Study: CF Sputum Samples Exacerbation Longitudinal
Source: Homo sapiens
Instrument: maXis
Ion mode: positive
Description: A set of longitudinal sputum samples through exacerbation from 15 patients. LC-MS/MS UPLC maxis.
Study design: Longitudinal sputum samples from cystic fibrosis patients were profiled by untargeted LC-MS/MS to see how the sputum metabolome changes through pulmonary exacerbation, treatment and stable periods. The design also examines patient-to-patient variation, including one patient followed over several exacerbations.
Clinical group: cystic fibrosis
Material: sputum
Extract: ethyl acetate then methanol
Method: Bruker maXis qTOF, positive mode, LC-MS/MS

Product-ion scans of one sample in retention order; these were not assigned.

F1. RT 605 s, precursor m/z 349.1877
BEGIN PEAKS
127.0341 → 7
128.9525 → 25
129.9851 → 11
153.8236 → 3
184.9482 → 21
199.0906 → 14
211.2243 → 31
262.2511 → 19
287.1622 → 24
291.1556 → 16
291.1862 → 6
293.1763 → 22
318.1006 → 14
327.7097 → 8
349.1894 → 100
END PEAKS

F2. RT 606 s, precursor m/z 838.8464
BEGIN PEAKS
226.9513 → 88
294.9449 → 39
362.9340 → 100
363.9376 → 21
430.9185 → 54
431.9155 → 21
434.7309 → 24
467.2524 → 21
498.9067 → 56
547.3467 → 22
566.8875 → 38
569.3494 → 21
606.5658 → 20
680.8016 → 26
696.3094 → 23
709.5255 → 29
718.8556 → 23
735.3789 → 23
744.4737 → 26
767.5545 → 20
768.5124 → 20
768.5943 → 30
769.2150 → 21
769.6031 → 57
770.8387 → 25
772.5609 → 33
773.5304 → 21
775.5402 → 44
776.5298 → 21
777.5396 → 46
778.6177 → 23
781.5787 → 30
797.3164 → 21
821.7583 → 23
835.6117 → 22
836.6638 → 21
END PEAKS

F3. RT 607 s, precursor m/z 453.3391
BEGIN PEAKS
123.0396 → 16
187.0376 → 100
187.0871 → 4
187.1089 → 3
188.0476 → 24
189.0494 → 10
226.9614 → 13
249.1501 → 12
251.1016 → 11
261.1758 → 13
267.1143 → 9
279.1618 → 10
298.9183 → 11
324.1563 → 13
354.2755 → 10
371.1602 → 7
385.1737 → 19
411.3234 → 11
END PEAKS

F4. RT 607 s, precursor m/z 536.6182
BEGIN PEAKS
129.9921 → 14
135.0064 → 14
158.9580 → 12
164.0848 → 14
175.0325 → 14
198.0866 → 8
226.9554 → 8
240.9258 → 11
246.9904 → 9
262.1996 → 12
265.2732 → 10
265.9750 → 16
270.3082 → 10
286.3197 → 6
288.1580 → 12
308.8827 → 9
329.2680 → 6
333.9540 → 8
338.9076 → 12
365.8727 → 12
369.2036 → 8
386.3150 → 5
389.7964 → 14
423.1529 → 13
469.3240 → 10
483.5241 → 8
487.3916 → 6
503.8196 → 12
533.3204 → 6
533.3525 → 12
533.4996 → 11
534.3228 → 13
534.8134 → 4
536.6152 → 100
END PEAKS

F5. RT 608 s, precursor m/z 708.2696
BEGIN PEAKS
149.1355 → 15
158.9637 → 30
184.0759 → 20
226.9515 → 28
280.2768 → 14
284.9474 → 14
320.8539 → 15
341.2932 → 22
353.0553 → 15
362.9362 → 18
374.1300 → 19
437.1992 → 20
438.1902 → 17
439.1614 → 12
459.8610 → 15
476.3607 → 13
507.4759 → 12
522.5334 → 12
540.4958 → 11
565.5425 → 14
573.3215 → 13
575.3677 → 15
634.7510 → 13
642.4709 → 13
652.6199 → 14
653.4590 → 11
667.2456 → 100
668.1210 → 14
668.2393 → 39
668.3577 → 11
669.2451 → 52
670.2357 → 19
670.7420 → 14
671.2576 → 12
706.5065 → 14
708.2762 → 12
END PEAKS

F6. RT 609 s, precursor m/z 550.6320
BEGIN PEAKS
140.9557 → 9
158.9630 → 10
164.9527 → 7
200.9540 → 8
208.9484 → 8
226.9494 → 6
230.9363 → 7
248.9523 → 6
249.1501 → 6
265.1112 → 8
265.9641 → 7
278.9789 → 9
281.0370 → 6
282.2996 → 4
285.0616 → 4
298.9153 → 7
313.1763 → 8
336.2383 → 7
362.8601 → 7
364.2072 → 9
366.9012 → 8
413.2631 → 5
415.2074 → 9
490.3354 → 3
522.9202 → 3
532.2776 → 5
534.5529 → 6
535.4597 → 3
545.3696 → 7
546.3461 → 4
547.3932 → 8
547.4584 → 3
548.3575 → 9
548.5766 → 5
550.6358 → 100
END PEAKS

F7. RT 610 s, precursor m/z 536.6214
BEGIN PEAKS
129.9910 → 18
158.9667 → 30
197.9774 → 13
198.9924 → 12
225.0734 → 9
226.9492 → 11
239.2329 → 12
248.8895 → 13
250.1344 → 11
251.1174 → 15
252.1750 → 11
254.2938 → 17
263.1285 → 12
265.9653 → 14
270.3082 → 11
280.2968 → 13
281.0570 → 11
284.3363 → 14
288.8442 → 15
298.2929 → 12
298.9257 → 14
299.3043 → 12
300.8937 → 10
329.1488 → 11
363.3038 → 12
369.1309 → 13
398.8799 → 12
409.2151 → 14
420.8568 → 16
452.8545 → 12
483.5328 → 11
531.6808 → 10
533.9871 → 10
534.3366 → 9
534.5579 → 9
536.6177 → 100
END PEAKS

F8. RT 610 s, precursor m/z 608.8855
BEGIN PEAKS
132.9860 → 12
135.0064 → 17
158.9592 → 14
193.0104 → 12
200.9547 → 100
201.9598 → 13
226.9535 → 27
235.1350 → 12
242.2746 → 11
242.9442 → 14
249.1470 → 14
257.2347 → 16
261.2594 → 12
265.9634 → 24
270.9768 → 14
277.1437 → 11
282.3192 → 12
294.9441 → 14
299.3112 → 12
309.1556 → 17
310.9673 → 10
336.9274 → 25
351.0762 → 11
378.9186 → 15
404.2661 → 16
404.9227 → 12
408.8327 → 13
430.8514 → 12
463.2773 → 14
504.3335 → 18
541.3058 → 12
566.1438 → 11
606.4570 → 10
606.7079 → 12
606.8844 → 19
607.3454 → 14
END PEAKS

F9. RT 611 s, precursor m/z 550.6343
BEGIN PEAKS
129.9896 → 10
135.0735 → 6
140.9628 → 19
200.9511 → 10
226.9464 → 16
226.9704 → 19
230.9273 → 16
238.8913 → 8
239.2298 → 7
256.3035 → 16
264.2661 → 15
283.3204 → 14
298.3513 → 17
298.9188 → 31
336.9430 → 12
356.2561 → 17
413.2752 → 13
460.8132 → 10
464.4946 → 9
481.2555 → 27
483.8655 → 13
492.5502 → 8
504.7895 → 23
519.8481 → 17
548.3669 → 9
548.5300 → 11
548.6046 → 13
548.8610 → 9
549.0801 → 8
550.6285 → 100
END PEAKS

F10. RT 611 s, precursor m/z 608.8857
BEGIN PEAKS
90.9769 → 17
98.0710 → 17
129.9919 → 15
135.0041 → 38
156.1054 → 16
158.9710 → 23
200.9536 → 100
201.9652 → 14
202.9535 → 17
203.0670 → 19
226.9554 → 38
241.9742 → 19
265.9592 → 20
265.9836 → 19
269.9418 → 21
270.9843 → 62
282.3169 → 21
283.3405 → 23
292.9957 → 22
309.3376 → 21
324.1491 → 21
334.9768 → 19
336.9474 → 19
364.3022 → 19
369.2188 → 23
430.8556 → 17
492.5635 → 24
515.2843 → 15
520.5926 → 22
522.6153 → 26
541.4725 → 22
556.8441 → 24
577.8527 → 20
605.4830 → 18
605.6790 → 16
606.3992 → 21
END PEAKS

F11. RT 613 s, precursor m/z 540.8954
BEGIN PEAKS
123.0418 → 17
123.1125 → 24
129.9851 → 23
132.9883 → 21
134.1015 → 22
135.0031 → 37
136.0096 → 27
150.1336 → 24
158.9730 → 31
197.9774 → 13
200.9534 → 100
211.0422 → 22
226.9515 → 26
227.9549 → 19
233.1130 → 14
255.2499 → 21
270.9761 → 17
271.0023 → 23
281.3040 → 22
282.2361 → 21
282.3230 → 22
285.7038 → 24
324.1455 → 18
339.1751 → 17
339.2961 → 16
344.8578 → 17
354.2118 → 24
362.8791 → 26
398.8742 → 22
417.2375 → 17
473.2253 → 15
482.7979 → 15
516.8441 → 14
537.6171 → 17
538.5973 → 31
539.3927 → 19
END PEAKS

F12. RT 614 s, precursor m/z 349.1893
BEGIN PEAKS
118.0794 → 22
124.9944 → 5
129.9874 → 26
135.0018 → 21
207.1055 → 17
305.1236 → 19
347.2495 → 11
347.3385 → 16
349.1881 → 100
END PEAKS

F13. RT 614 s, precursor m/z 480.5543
BEGIN PEAKS
140.9604 → 16
146.9802 → 7
158.9605 → 15
162.9453 → 14
210.0574 → 9
213.1290 → 6
214.2519 → 14
216.9316 → 11
219.9436 → 12
240.9320 → 11
242.2839 → 10
280.9236 → 9
332.2214 → 5
343.1378 → 12
371.2484 → 13
406.1451 → 10
407.2849 → 9
441.3161 → 9
463.8172 → 6
478.2433 → 7
478.3826 → 10
478.4871 → 3
479.0488 → 4
480.5578 → 100
END PEAKS

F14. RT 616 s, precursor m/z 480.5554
BEGIN PEAKS
138.9521 → 7
144.9365 → 6
200.9568 → 2
214.2578 → 5
230.9296 → 8
237.1105 → 4
242.2746 → 7
249.1564 → 6
258.9100 → 5
270.3145 → 4
307.0700 → 1
321.3032 → 4
325.2070 → 6
330.0051 → 5
351.1768 → 6
421.9256 → 2
440.3634 → 5
442.3033 → 5
444.1301 → 4
478.3347 → 4
478.5219 → 5
480.5552 → 100
END PEAKS

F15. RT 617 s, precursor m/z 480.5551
BEGIN PEAKS
140.9604 → 3
142.9475 → 6
158.9705 → 7
162.9455 → 7
190.9203 → 4
222.9139 → 5
228.2684 → 6
244.1617 → 5
251.1426 → 3
256.3051 → 5
284.3329 → 5
292.1413 → 4
339.2961 → 5
344.1412 → 4
347.1865 → 2
369.2571 → 5
370.8919 → 3
476.7343 → 2
480.5537 → 100
END PEAKS

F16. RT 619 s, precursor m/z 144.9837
BEGIN PEAKS
105.9568 → 50
121.9684 → 100
122.9756 → 60
123.9653 → 28
131.9631 → 65
132.0650 → 26
133.9517 → 31
END PEAKS

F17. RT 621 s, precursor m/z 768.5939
BEGIN PEAKS
145.0971 → 12
146.9786 → 23
158.9655 → 12
183.0913 → 21
184.0745 → 97
185.9944 → 13
226.9543 → 98
265.1371 → 12
271.9795 → 11
281.2906 → 12
339.1458 → 17
362.9309 → 100
363.1825 → 12
363.9224 → 14
364.2908 → 12
389.3093 → 13
401.9406 → 13
430.9124 → 55
438.3777 → 14
563.5533 → 13
604.5529 → 12
611.9202 → 14
625.5287 → 16
626.5146 → 12
629.5833 → 18
638.4792 → 13
662.8330 → 12
703.4619 → 22
709.5152 → 37
710.5258 → 32
711.5203 → 12
723.5750 → 12
765.4662 → 11
766.5255 → 22
766.6285 → 11
768.5929 → 63
END PEAKS

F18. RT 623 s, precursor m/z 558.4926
BEGIN PEAKS
135.0035 → 20
139.0389 → 12
148.9605 → 10
158.9683 → 31
165.1649 → 9
200.9626 → 17
202.1350 → 13
216.9244 → 12
217.1221 → 17
222.9139 → 9
226.9535 → 20
226.9824 → 15
228.9656 → 18
228.9897 → 7
240.9227 → 13
265.9706 → 12
298.9153 → 8
305.1758 → 15
312.8865 → 26
330.8872 → 53
336.9247 → 12
350.8972 → 12
352.8945 → 13
357.1394 → 17
366.9089 → 16
378.8876 → 17
389.3290 → 21
398.8821 → 16
476.2651 → 16
481.8320 → 10
497.3143 → 11
555.5580 → 14
558.4868 → 100
END PEAKS

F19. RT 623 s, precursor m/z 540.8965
BEGIN PEAKS
132.9699 → 16
135.0026 → 39
136.0096 → 23
158.9671 → 15
197.9718 → 25
199.9874 → 18
200.9529 → 100
202.9961 → 22
226.9597 → 22
235.0190 → 14
261.0085 → 7
261.1082 → 4
265.0107 → 22
268.2703 → 11
268.3127 → 16
270.9761 → 21
287.0139 → 10
291.8896 → 18
300.2140 → 6
310.3465 → 21
321.3425 → 20
337.9301 → 20
407.1524 → 21
431.2729 → 18
451.2804 → 23
472.7838 → 17
480.2911 → 15
499.2779 → 16
522.5925 → 17
532.5485 → 5
537.6216 → 39
538.6060 → 15
539.3721 → 8
END PEAKS

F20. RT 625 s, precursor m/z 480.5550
BEGIN PEAKS
146.9827 → 2
158.9655 → 1
164.9348 → 2
181.1301 → 2
208.9474 → 2
214.2578 → 2
215.2640 → 2
222.9050 → 2
230.9303 → 1
242.2968 → 2
243.2886 → 1
250.8336 → 1
270.3236 → 3
271.3104 → 1
277.1503 → 1
282.3263 → 1
286.8891 → 1
290.2869 → 2
298.8810 → 1
298.9257 → 2
301.1458 → 2
334.9659 → 2
343.1451 → 1
414.2711 → 1
477.2792 → 1
477.9300 → 1
478.1693 → 1
478.4087 → 1
480.5563 → 100
END PEAKS

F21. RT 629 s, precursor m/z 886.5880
BEGIN PEAKS
125.1324 → 30
145.1210 → 30
188.0984 → 33
189.1644 → 27
201.1656 → 26
203.1833 → 21
217.1925 → 22
218.9235 → 38
220.0455 → 25
226.9511 → 20
243.2096 → 22
270.9839 → 24
279.2697 → 50
291.0809 → 21
304.0770 → 31
338.9735 → 21
362.9170 → 26
434.9010 → 40
563.3156 → 24
583.5189 → 100
583.6176 → 21
584.4997 → 39
584.5416 → 29
594.8155 → 22
628.2294 → 30
673.7865 → 23
746.4969 → 31
749.5378 → 21
759.5420 → 24
770.1094 → 24
777.1895 → 21
803.5605 → 21
810.6257 → 23
819.7571 → 24
876.5735 → 22
883.6112 → 21
END PEAKS

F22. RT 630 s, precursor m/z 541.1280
BEGIN PEAKS
129.9919 → 23
135.0034 → 36
158.9655 → 29
197.9801 → 17
200.9145 → 12
200.9546 → 38
201.9539 → 26
205.1026 → 8
218.9736 → 16
221.9700 → 4
222.9139 → 16
226.9494 → 32
243.9503 → 15
249.1501 → 13
249.9424 → 19
265.8862 → 12
266.9810 → 23
270.9859 → 18
286.3197 → 13
295.1595 → 18
336.9247 → 19
371.9467 → 6
405.9205 → 9
480.8364 → 10
489.8420 → 11
493.0804 → 6
497.2965 → 14
498.8244 → 10
508.2518 → 8
509.8683 → 11
521.3830 → 10
524.5552 → 6
538.5866 → 13
538.6282 → 12
538.6605 → 12
541.1242 → 100
END PEAKS

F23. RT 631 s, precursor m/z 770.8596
BEGIN PEAKS
109.0983 → 8
112.8912 → 7
124.0572 → 9
146.9842 → 12
158.9670 → 8
183.0853 → 7
184.0742 → 65
185.0781 → 8
193.0795 → 7
226.9546 → 100
227.9579 → 7
242.9297 → 9
265.9665 → 7
294.9418 → 28
362.9318 → 33
430.9173 → 22
451.0859 → 8
460.2580 → 7
486.8645 → 7
498.9075 → 10
566.2953 → 7
566.5653 → 7
577.3218 → 8
585.5389 → 8
586.5367 → 9
612.8313 → 8
627.5289 → 7
629.5520 → 8
630.5607 → 8
703.4565 → 12
708.4882 → 7
709.5189 → 35
710.5229 → 10
711.5342 → 9
768.5940 → 29
768.8086 → 7
END PEAKS

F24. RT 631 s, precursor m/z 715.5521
BEGIN PEAKS
146.9875 → 9
151.1302 → 8
158.9619 → 9
179.1828 → 9
183.0961 → 8
197.9801 → 8
200.9499 → 11
226.9530 → 41
227.9579 → 11
229.8066 → 8
239.9661 → 10
242.9317 → 9
265.9670 → 10
294.9373 → 9
336.9340 → 13
361.1146 → 10
362.9322 → 10
378.9031 → 13
380.0390 → 9
398.8916 → 13
416.8920 → 8
466.8734 → 8
534.8629 → 10
557.8260 → 9
577.5150 → 10
646.6090 → 10
646.9380 → 9
647.5615 → 100
648.3004 → 9
648.5680 → 47
649.5853 → 15
651.2987 → 9
651.5781 → 11
655.6129 → 9
709.7972 → 8
713.6167 → 8
END PEAKS

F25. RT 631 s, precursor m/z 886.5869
BEGIN PEAKS
158.9680 → 34
181.1221 → 27
197.9745 → 31
219.2151 → 28
226.9541 → 100
227.9581 → 30
263.1317 → 29
270.9761 → 33
271.0613 → 40
279.1318 → 38
283.0264 → 30
286.0699 → 37
358.1631 → 30
362.2955 → 34
383.2972 → 28
406.9637 → 32
411.1983 → 30
446.9278 → 33
447.9119 → 33
551.8865 → 31
562.3052 → 40
578.5562 → 31
583.5190 → 92
585.5331 → 28
587.8562 → 30
659.8952 → 33
685.6581 → 28
706.8628 → 34
748.5302 → 28
750.7697 → 28
760.5131 → 30
808.5928 → 31
822.6371 → 33
832.5454 → 30
862.4948 → 28
881.7782 → 30
END PEAKS

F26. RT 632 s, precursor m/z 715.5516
BEGIN PEAKS
145.0204 → 16
153.0495 → 11
158.9698 → 17
159.9632 → 11
184.0795 → 14
216.1262 → 15
226.9543 → 21
230.9605 → 11
239.9630 → 12
243.9385 → 13
249.1156 → 11
255.1164 → 14
315.2001 → 12
319.2268 → 14
329.2536 → 22
341.1609 → 13
375.9521 → 18
376.9595 → 12
379.9240 → 14
398.8733 → 15
416.8920 → 11
420.8627 → 11
446.9152 → 12
461.1935 → 13
466.8752 → 11
529.4758 → 11
556.8516 → 13
578.5084 → 14
624.8021 → 11
647.5635 → 100
648.5603 → 18
649.5730 → 27
667.4371 → 13
711.7657 → 13
713.5562 → 14
713.6199 → 17
END PEAKS

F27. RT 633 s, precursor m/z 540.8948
BEGIN PEAKS
129.9894 → 34
132.9883 → 19
135.0043 → 38
158.9642 → 27
189.0139 → 19
197.0795 → 25
197.9689 → 17
198.1230 → 24
200.9523 → 100
201.9517 → 22
203.0670 → 17
204.1831 → 14
226.9472 → 37
239.1252 → 22
241.1359 → 18
243.9471 → 18
255.1291 → 15
266.9810 → 15
270.9811 → 23
279.1385 → 21
283.2768 → 15
289.0337 → 13
310.9919 → 26
319.1841 → 23
336.9247 → 29
373.1183 → 20
408.9011 → 21
428.3146 → 14
464.2245 → 18
504.8163 → 17
521.3058 → 20
528.7388 → 14
537.6494 → 16
538.3511 → 29
538.5989 → 24
539.0671 → 19
END PEAKS

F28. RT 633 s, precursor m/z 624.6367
BEGIN PEAKS
139.0718 → 28
150.1239 → 34
158.9680 → 55
197.1158 → 28
197.9774 → 24
200.9506 → 33
216.9240 → 28
218.9117 → 23
226.9521 → 98
228.9639 → 31
255.2817 → 34
265.9741 → 32
267.1566 → 26
282.3228 → 26
283.1295 → 22
284.9037 → 27
286.0975 → 27
311.2940 → 28
312.8830 → 25
336.9379 → 24
340.3592 → 100
341.3594 → 30
352.9020 → 25
376.8964 → 37
470.8472 → 34
493.5667 → 25
508.8487 → 22
518.4379 → 22
525.8140 → 27
553.3602 → 33
558.8324 → 33
607.3944 → 23
621.4349 → 25
622.0280 → 28
623.0500 → 33
624.6310 → 96
END PEAKS

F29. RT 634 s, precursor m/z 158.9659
BEGIN PEAKS
103.0568 → 26
118.0664 → 40
143.0737 → 18
145.0768 → 35
146.0859 → 100
147.0588 → 43
157.0866 → 28
END PEAKS

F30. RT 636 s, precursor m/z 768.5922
BEGIN PEAKS
107.9642 → 8
111.1177 → 10
129.9874 → 10
146.9678 → 9
146.9833 → 10
158.9680 → 22
184.0756 → 48
185.0768 → 16
226.9547 → 100
227.9519 → 9
250.1847 → 8
271.9894 → 11
294.9415 → 12
313.0661 → 9
362.9332 → 23
363.9224 → 8
364.2224 → 9
381.2971 → 10
387.2113 → 8
389.3054 → 8
398.8821 → 9
430.9214 → 18
450.8915 → 9
454.9491 → 9
495.2172 → 8
498.8943 → 9
520.2839 → 8
538.8407 → 9
555.3939 → 8
563.5435 → 17
563.5801 → 10
584.5266 → 9
709.5167 → 33
710.5251 → 17
765.4552 → 11
768.5994 → 27
END PEAKS

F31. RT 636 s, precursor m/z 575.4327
BEGIN PEAKS
123.0418 → 37
129.9896 → 31
138.0644 → 31
165.0575 → 38
177.0897 → 32
200.9511 → 29
226.9585 → 25
232.8973 → 24
255.1228 → 32
280.2702 → 26
290.0971 → 26
291.1522 → 27
301.2183 → 48
309.1696 → 26
323.8625 → 31
330.1714 → 25
336.9466 → 24
371.9313 → 27
390.8817 → 32
398.8861 → 22
403.2104 → 48
405.4074 → 28
429.3243 → 23
457.4060 → 28
458.7904 → 22
489.2079 → 21
515.4062 → 28
518.4742 → 24
529.4392 → 33
530.8093 → 29
559.4536 → 26
572.5112 → 44
573.3581 → 32
573.4063 → 29
573.4502 → 21
575.4316 → 100
END PEAKS

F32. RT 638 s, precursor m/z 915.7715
BEGIN PEAKS
123.0396 → 20
135.0434 → 18
226.9567 → 34
261.2176 → 42
263.2383 → 16
270.9728 → 22
290.2530 → 25
303.1626 → 22
308.0578 → 16
318.2497 → 18
337.2787 → 17
339.2851 → 18
445.3977 → 22
472.9137 → 18
475.3838 → 17
505.8677 → 18
506.4274 → 21
522.5834 → 21
562.2910 → 18
594.9756 → 18
597.4825 → 22
599.5074 → 100
600.5123 → 67
616.8631 → 17
619.5253 → 17
685.5487 → 26
734.7368 → 17
777.5723 → 17
792.7517 → 19
811.6302 → 21
845.6398 → 25
879.7513 → 24
880.7371 → 54
881.7242 → 17
911.6468 → 21
912.7727 → 18
END PEAKS

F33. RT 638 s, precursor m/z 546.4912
BEGIN PEAKS
121.0608 → 24
127.1104 → 29
135.0006 → 27
136.0165 → 30
138.0644 → 28
150.1288 → 55
183.0584 → 24
200.9568 → 22
211.1013 → 29
216.9313 → 26
226.9494 → 55
230.9363 → 31
234.8970 → 30
240.9258 → 28
265.9609 → 32
271.1072 → 27
271.1334 → 30
277.1735 → 26
298.9068 → 30
301.9164 → 28
359.1808 → 28
369.3259 → 19
391.2634 → 41
412.8424 → 21
437.8278 → 25
457.3549 → 22
459.4258 → 24
475.4489 → 29
485.7015 → 30
487.2906 → 27
487.4092 → 22
538.8546 → 19
543.5214 → 27
544.2222 → 27
544.3781 → 28
546.4916 → 100
END PEAKS

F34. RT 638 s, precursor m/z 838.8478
BEGIN PEAKS
146.9923 → 22
167.0734 → 15
226.9511 → 35
294.9407 → 24
335.1516 → 14
361.9811 → 18
362.9302 → 48
363.6529 → 16
363.8920 → 14
363.9376 → 18
364.9901 → 14
388.9678 → 13
430.9190 → 100
431.9305 → 16
434.8886 → 12
447.7487 → 12
498.8998 → 31
563.2342 → 15
589.3337 → 17
598.8120 → 14
619.2999 → 13
635.0318 → 15
647.5709 → 12
648.3460 → 14
654.2326 → 14
659.8594 → 15
692.8633 → 15
695.7476 → 20
696.2516 → 17
767.4332 → 13
768.5252 → 15
773.5485 → 13
776.5959 → 14
783.5775 → 18
835.6612 → 15
836.6290 → 14
END PEAKS

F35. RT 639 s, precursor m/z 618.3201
BEGIN PEAKS
107.0479 → 5
122.0394 → 4
153.0545 → 4
200.9523 → 4
226.9548 → 7
230.9303 → 3
243.9440 → 4
249.1470 → 4
265.9673 → 5
267.1273 → 4
276.9367 → 4
287.1083 → 4
315.0570 → 15
316.0982 → 4
333.0706 → 37
334.0711 → 14
335.0729 → 14
335.3338 → 4
347.0876 → 5
405.1870 → 4
427.8575 → 4
445.2255 → 4
449.0846 → 3
459.2082 → 3
521.2283 → 100
522.2349 → 26
523.2251 → 40
524.2299 → 21
525.2295 → 4
548.8283 → 4
562.2532 → 5
577.2925 → 12
578.2930 → 5
579.2947 → 8
615.5317 → 4
616.4975 → 3
END PEAKS

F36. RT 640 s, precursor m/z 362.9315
BEGIN PEAKS
90.9769 → 10
155.0702 → 11
158.9648 → 100
159.0257 → 3
160.1244 → 4
161.0222 → 9
207.0969 → 4
226.9529 → 73
237.0401 → 13
251.1300 → 7
273.1788 → 8
303.1487 → 9
303.2319 → 9
305.1758 → 7
307.1537 → 11
332.1924 → 10
347.1568 → 6
347.1865 → 8
358.8527 → 6
359.8940 → 12
361.1372 → 9
361.1797 → 14
361.2741 → 27
END PEAKS

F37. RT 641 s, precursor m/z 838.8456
BEGIN PEAKS
146.9802 → 11
184.0750 → 13
226.9539 → 62
249.1533 → 12
265.9641 → 16
294.9359 → 14
308.9212 → 17
329.2138 → 15
336.9211 → 15
362.9260 → 81
362.9739 → 18
392.2521 → 12
420.8920 → 13
430.8391 → 12
430.9186 → 100
431.9254 → 12
432.9088 → 14
461.7749 → 14
464.1944 → 12
472.9310 → 14
493.3279 → 14
498.9157 → 29
548.8283 → 15
554.9719 → 17
563.2250 → 13
566.8981 → 21
584.4111 → 14
621.3892 → 13
648.5690 → 12
702.8682 → 13
766.9646 → 13
769.5922 → 20
777.5421 → 15
835.4386 → 15
835.6169 → 12
836.5146 → 16
END PEAKS

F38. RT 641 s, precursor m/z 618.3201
BEGIN PEAKS
146.9827 → 10
175.0325 → 13
209.0750 → 11
219.9259 → 13
226.9567 → 30
240.9166 → 13
270.1512 → 12
276.9383 → 13
289.1893 → 15
298.9085 → 12
301.1008 → 14
312.1195 → 14
315.0587 → 35
316.0636 → 10
317.0668 → 25
333.0718 → 66
335.0677 → 36
343.0640 → 10
366.8936 → 11
367.9771 → 12
404.9227 → 10
411.0449 → 10
415.2236 → 11
458.9396 → 10
520.5291 → 10
521.2326 → 100
522.2313 → 49
523.2289 → 45
558.8466 → 10
560.5180 → 11
564.2512 → 11
577.3073 → 12
579.2924 → 14
615.3120 → 14
615.4601 → 19
616.5912 → 11
END PEAKS

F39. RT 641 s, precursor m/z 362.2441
BEGIN PEAKS
90.9750 → 7
158.9635 → 21
159.1362 → 1
226.9524 → 6
235.0861 → 9
242.0516 → 9
275.1626 → 8
300.8868 → 7
305.1653 → 9
307.1537 → 8
335.0788 → 1
336.1361 → 2
362.2465 → 100
END PEAKS

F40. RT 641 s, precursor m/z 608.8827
BEGIN PEAKS
129.9851 → 20
132.9908 → 19
133.0870 → 17
135.0047 → 25
158.9691 → 17
200.9523 → 100
202.9592 → 21
222.1213 → 21
226.9492 → 29
235.1197 → 16
242.9255 → 19
250.1470 → 21
252.9404 → 16
252.9752 → 18
254.2842 → 21
268.9553 → 14
270.9856 → 20
279.1252 → 14
282.3133 → 16
282.3430 → 16
283.2634 → 24
283.3103 → 17
307.1607 → 22
336.9300 → 31
337.2390 → 14
337.9421 → 16
339.3840 → 19
355.2463 → 18
431.3597 → 17
471.8280 → 18
488.8514 → 16
490.8424 → 16
566.3095 → 14
605.4194 → 15
606.4384 → 22
607.3765 → 23
END PEAKS
